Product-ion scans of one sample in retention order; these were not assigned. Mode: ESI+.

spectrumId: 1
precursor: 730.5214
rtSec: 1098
moz: [589.5193, 590.5174, 137.1328, 592.5231, 308.2913, 97.1006, 342.8216, 727.4929, 701.7831, 211.0936, 416.8304, 644.4384, 151.1442, 590.6302, 184.8846, 434.8697, 221.1265, 265.2508]
I: [999, 282, 178, 118, 113, 104, 97, 96, 91, 87, 87, 87, 84, 84, 83, 83, 79, 79]

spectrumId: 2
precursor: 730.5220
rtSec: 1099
moz: [589.5177, 590.5228, 730.5316, 184.0752, 151.1519, 325.2717, 95.0825, 339.2877, 265.2492, 294.2781, 181.1662, 251.2360, 237.2213, 107.0854, 540.7827, 97.1008, 591.5215, 257.2475]
I: [999, 567, 525, 192, 180, 176, 135, 128, 118, 118, 112, 112, 102, 100, 97, 95, 93, 92]

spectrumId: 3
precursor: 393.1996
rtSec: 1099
moz: [391.1763, 158.9612, 211.1750, 378.3405, 367.2075, 167.0984, 226.9544, 184.8854, 95.0775, 390.2765, 154.9737, 333.1764, 382.2375, 257.8576, 172.1142, 181.9413, 262.8646, 367.1808]
I: [999, 817, 753, 726, 701, 674, 649, 636, 623, 623, 597, 597, 597, 571, 558, 558, 558, 558]

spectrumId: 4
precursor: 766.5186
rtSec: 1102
moz: [164.0076, 603.5305, 120.9657, 625.5082, 723.4953, 604.5381, 626.5203, 459.2435, 605.5309, 442.2451, 627.5162, 266.2498, 361.2740, 164.0430, 124.9663, 425.4174, 273.1812, 326.8704]
I: [999, 595, 353, 351, 231, 202, 195, 191, 166, 158, 135, 124, 124, 120, 115, 115, 111, 111]

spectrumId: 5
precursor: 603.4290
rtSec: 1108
moz: [603.4380, 173.0793, 215.0890, 601.4546, 163.0017, 601.8698, 599.8625, 305.2484, 360.2451, 295.9825, 446.6837, 415.9617, 75.9499, 402.1978, 526.5421, 492.5654, 537.5470, 600.3795]
I: [999, 187, 68, 59, 58, 56, 55, 51, 51, 50, 50, 49, 48, 46, 45, 44, 43, 43]

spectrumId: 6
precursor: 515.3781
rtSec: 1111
moz: [141.0061, 513.3578, 285.1060, 512.3135, 513.5105, 181.0886, 198.9794, 337.8542, 171.0427, 320.8062, 511.7673, 405.3301, 513.3212, 440.4882, 303.1346, 474.2866, 475.4013, 117.9301]
I: [999, 999, 947, 912, 894, 877, 806, 806, 789, 771, 771, 754, 719, 701, 683, 683, 666, 649]

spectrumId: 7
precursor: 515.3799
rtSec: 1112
moz: [453.7921, 333.1218, 493.3303, 455.3156, 471.2740, 328.1201, 311.9164, 226.9453, 339.1357, 459.3466, 481.2998, 513.4525, 348.2984, 448.2461, 209.2443, 392.7419, 400.7385, 457.3055]
I: [999, 705, 670, 634, 599, 576, 552, 517, 505, 505, 505, 505, 482, 482, 470, 470, 470, 470]

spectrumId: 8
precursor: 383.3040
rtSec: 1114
moz: [354.9946, 236.9853, 279.8504, 155.1051, 287.2374, 203.1763, 381.2874, 174.9882, 320.6635, 292.2347, 329.1089, 188.9939, 299.0797, 130.9961, 287.1396, 381.2421]
I: [999, 946, 859, 806, 806, 789, 771, 736, 719, 683, 666, 648, 648, 631, 613, 613]

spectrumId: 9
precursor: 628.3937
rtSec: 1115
moz: [624.6346, 625.6328, 435.2574, 244.1629, 144.0766, 191.1075, 265.1127, 371.8877, 389.2476, 175.1333, 236.9765, 625.3677, 174.9911, 625.3998, 173.0766, 193.0856, 217.1059, 421.2488]
I: [999, 827, 712, 643, 620, 620, 563, 563, 563, 551, 551, 551, 540, 540, 528, 517, 505, 505]

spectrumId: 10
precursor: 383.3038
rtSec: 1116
moz: [381.2863, 117.0305, 129.9844, 195.0931, 376.1835, 144.0908, 339.2571, 57.0010, 316.9109, 318.1487, 207.1680, 322.2912, 204.1764, 381.1569, 202.9723, 263.9859, 241.9786, 216.1035]
I: [999, 832, 624, 552, 489, 479, 479, 458, 458, 458, 447, 447, 427, 427, 416, 406, 395, 385]

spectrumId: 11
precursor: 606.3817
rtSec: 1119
moz: [603.4073, 173.0770, 604.4091, 604.4771, 603.9198, 569.3867, 483.7747, 603.5114, 551.0187, 603.5593, 344.2575, 388.2344, 234.1746, 326.8810, 174.0862, 189.8737, 604.3517, 333.2745]
I: [999, 735, 592, 557, 507, 450, 414, 414, 392, 392, 385, 378, 371, 371, 364, 364, 343, 328]

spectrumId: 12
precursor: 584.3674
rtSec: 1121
moz: [502.1179, 574.4224, 529.3914, 365.3406, 530.4178, 443.4587, 569.0206, 581.9002, 544.4591, 451.3062, 582.3880, 305.1824, 173.0790, 254.1345, 371.2192, 541.4367, 322.2406, 461.4219]
I: [999, 966, 949, 932, 899, 849, 832, 832, 800, 783, 766, 749, 733, 716, 716, 716, 700, 700]

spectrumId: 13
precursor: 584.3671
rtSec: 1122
moz: [582.4120, 346.9952, 163.1465, 129.9863, 573.8884, 461.7593, 533.4058, 525.4871, 350.2061, 173.0815, 582.3821, 306.3098, 499.4048, 275.0623, 465.7758, 507.7261, 543.4466, 235.1194]
I: [999, 681, 582, 571, 549, 527, 527, 516, 505, 494, 494, 472, 472, 461, 461, 461, 461, 450]

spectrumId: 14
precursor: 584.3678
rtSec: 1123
moz: [573.8924, 581.8939, 582.4058, 542.4250, 162.1286, 563.4907, 564.5703, 541.3559, 370.8086, 548.8331, 314.2757, 405.6699, 567.5253, 86.8906, 547.3187, 150.9681, 277.1625, 401.2839]
I: [999, 598, 581, 475, 459, 434, 434, 418, 409, 409, 401, 385, 385, 377, 360, 352, 352, 352]

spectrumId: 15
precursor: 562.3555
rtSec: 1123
moz: [560.3934, 559.4018, 559.4664, 560.1073, 300.2368, 505.8351, 244.1595, 559.5230, 559.9308, 348.8961, 559.8833, 133.9880, 551.3774, 551.9011, 431.3529, 333.1794, 406.1832, 430.8859]
I: [999, 763, 595, 580, 457, 457, 419, 419, 404, 397, 381, 366, 366, 358, 343, 328, 328, 328]

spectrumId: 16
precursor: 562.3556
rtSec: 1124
moz: [559.3802, 560.3882, 559.9023, 559.5406, 188.1004, 388.3125, 521.6481, 560.5128, 551.3557, 560.7418, 525.8526, 555.6581, 199.0943, 532.3219, 163.0322, 133.0842, 451.9830, 217.1637]
I: [999, 883, 394, 323, 318, 313, 293, 288, 278, 272, 267, 267, 257, 257, 252, 247, 247, 237]

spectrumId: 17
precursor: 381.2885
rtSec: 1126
moz: [287.1295, 215.0162, 281.1839, 100.0752, 130.8413, 295.1786, 226.0647, 275.1982, 348.4323, 367.2724, 269.8816, 138.0249, 291.2352, 335.0611, 252.3072, 342.7487, 379.2858, 159.9667]
I: [999, 981, 943, 924, 924, 886, 867, 867, 848, 848, 830, 811, 792, 773, 735, 735, 735, 716]

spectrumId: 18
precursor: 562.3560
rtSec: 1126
moz: [560.3954, 551.8648, 559.3906, 389.3098, 550.4909, 446.2510, 439.2524, 93.0313, 310.3154, 439.7448, 307.1540, 357.3424, 311.9271, 559.8838, 277.1764, 309.2156, 525.3284, 341.3020]
I: [999, 564, 559, 336, 326, 299, 282, 277, 277, 277, 271, 266, 255, 250, 239, 239, 239, 233]

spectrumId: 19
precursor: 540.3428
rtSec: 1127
moz: [197.2369, 144.0788, 282.2675, 530.3499, 538.3605, 529.8742, 181.9476, 158.9638, 266.9695, 381.2967, 537.6140, 363.2972, 132.9834, 414.9724, 473.2599, 313.1378, 373.1628, 434.2485]
I: [999, 983, 861, 815, 799, 784, 707, 691, 691, 691, 691, 676, 661, 661, 661, 645, 645, 630]

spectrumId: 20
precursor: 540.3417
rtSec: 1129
moz: [299.3018, 133.0820, 529.8692, 282.2820, 185.1097, 405.3139, 410.7861, 530.3843, 344.7340, 172.1123, 301.3006, 388.7758, 437.9018, 537.5337, 166.0913, 173.0792, 537.5736, 538.3698]
I: [999, 907, 754, 632, 612, 591, 591, 581, 530, 520, 520, 520, 520, 520, 489, 489, 479, 469]

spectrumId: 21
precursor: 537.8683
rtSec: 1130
moz: [320.1754, 417.7357, 173.0739, 233.1219, 285.2841, 181.9413, 331.1739, 420.3008, 355.0733, 401.9348, 437.1565, 276.1632, 282.3098, 315.1590, 372.3517, 535.1597, 434.9744, 529.3577]
I: [999, 914, 863, 830, 779, 762, 762, 762, 745, 745, 745, 728, 728, 728, 728, 728, 711, 711]

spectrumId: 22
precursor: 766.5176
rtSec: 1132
moz: [164.0057, 625.5262, 603.5281, 120.9639, 626.5260, 459.2595, 441.2383, 627.5165, 764.5167, 761.9911, 763.9760, 163.1494, 247.8313, 481.7893, 604.5371, 425.3270, 224.1654, 763.5129]
I: [999, 501, 425, 372, 342, 295, 292, 232, 229, 212, 206, 199, 199, 199, 199, 196, 193, 193]

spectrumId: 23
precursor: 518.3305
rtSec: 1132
moz: [515.3485, 181.9494, 516.3724, 453.3006, 515.5522, 514.2153, 189.1066, 335.8632, 351.1487, 217.1036, 291.1844, 396.2408, 437.1234, 381.3354, 473.3291, 516.3242, 161.1319, 507.8548]
I: [999, 572, 402, 371, 371, 339, 333, 308, 295, 289, 289, 289, 276, 270, 270, 270, 264, 258]

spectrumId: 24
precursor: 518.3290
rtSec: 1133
moz: [515.3555, 516.3782, 345.1631, 123.0424, 515.8552, 451.3070, 220.8727, 325.1633, 137.1262, 257.0945, 507.3484, 344.7528, 501.5257, 479.8908, 403.2690, 504.4899, 515.4484, 244.1725]
I: [999, 627, 598, 480, 480, 450, 441, 431, 401, 401, 401, 392, 392, 372, 362, 362, 362, 353]

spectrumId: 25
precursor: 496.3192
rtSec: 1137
moz: [173.0819, 477.4250, 494.5235, 116.0549, 199.1282, 455.3250, 190.8900, 226.7746, 493.8435, 468.3449, 320.1862, 330.8119, 489.8133, 380.2246, 232.1323, 397.3113, 443.3251, 486.8531]
I: [999, 943, 915, 887, 788, 746, 732, 704, 704, 690, 661, 661, 661, 647, 633, 619, 605, 591]

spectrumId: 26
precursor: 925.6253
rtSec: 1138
moz: [922.0049, 923.0159, 788.5171, 469.3060, 924.0515, 261.1270, 644.4754, 489.3289, 588.1575, 470.2924, 573.8508, 677.9772, 469.3879, 635.0106, 921.6797, 496.3281, 465.3688, 482.3924]
I: [999, 181, 125, 123, 117, 113, 106, 104, 104, 100, 100, 100, 98, 98, 96, 91, 89, 89]

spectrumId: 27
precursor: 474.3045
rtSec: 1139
moz: [472.3264, 471.3278, 323.3672, 463.8343, 471.7408, 123.0820, 321.8907, 197.9809, 307.6948, 333.2126, 408.2645, 431.0270, 321.2411, 300.9620, 393.2193, 175.0171, 310.9224, 319.3068]
I: [999, 689, 529, 489, 480, 460, 460, 449, 449, 449, 449, 449, 440, 420, 420, 409, 409, 400]

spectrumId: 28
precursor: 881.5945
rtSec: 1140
moz: [217.1031, 236.9851, 567.2298, 473.4670, 468.3658, 190.9640, 409.2220, 438.0722, 836.4044, 217.0522, 372.8816, 455.2728, 810.6835, 657.6233, 146.1190, 878.5713, 785.0018, 221.0173]
I: [999, 727, 508, 482, 447, 403, 403, 394, 394, 386, 386, 386, 386, 377, 368, 368, 359, 351]

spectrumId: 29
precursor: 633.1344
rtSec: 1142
moz: [631.4390, 606.4866, 206.1662, 600.9601, 267.8513, 373.1051, 403.8123, 630.8786, 503.7875, 206.0547, 237.9667, 372.0997, 391.1064, 272.1784, 510.1290, 196.0949, 221.1623, 266.9269]
I: [999, 271, 266, 257, 252, 252, 243, 229, 219, 210, 210, 210, 210, 205, 205, 196, 196, 196]

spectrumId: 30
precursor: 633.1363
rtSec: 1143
moz: [631.4376, 371.0965, 373.0970, 448.1171, 287.0005, 372.0891, 225.0569, 285.0125, 302.1988, 151.1417, 173.0797, 186.1153, 301.0545, 369.3724, 631.5346, 215.1412, 167.9739, 368.9441]
I: [999, 403, 339, 335, 283, 274, 270, 262, 257, 240, 240, 240, 232, 232, 232, 227, 223, 223]

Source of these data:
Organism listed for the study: Microbial and fungal isolates from lichen
MS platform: maXis
Material: agar culture extract
Title: Lichen isolates
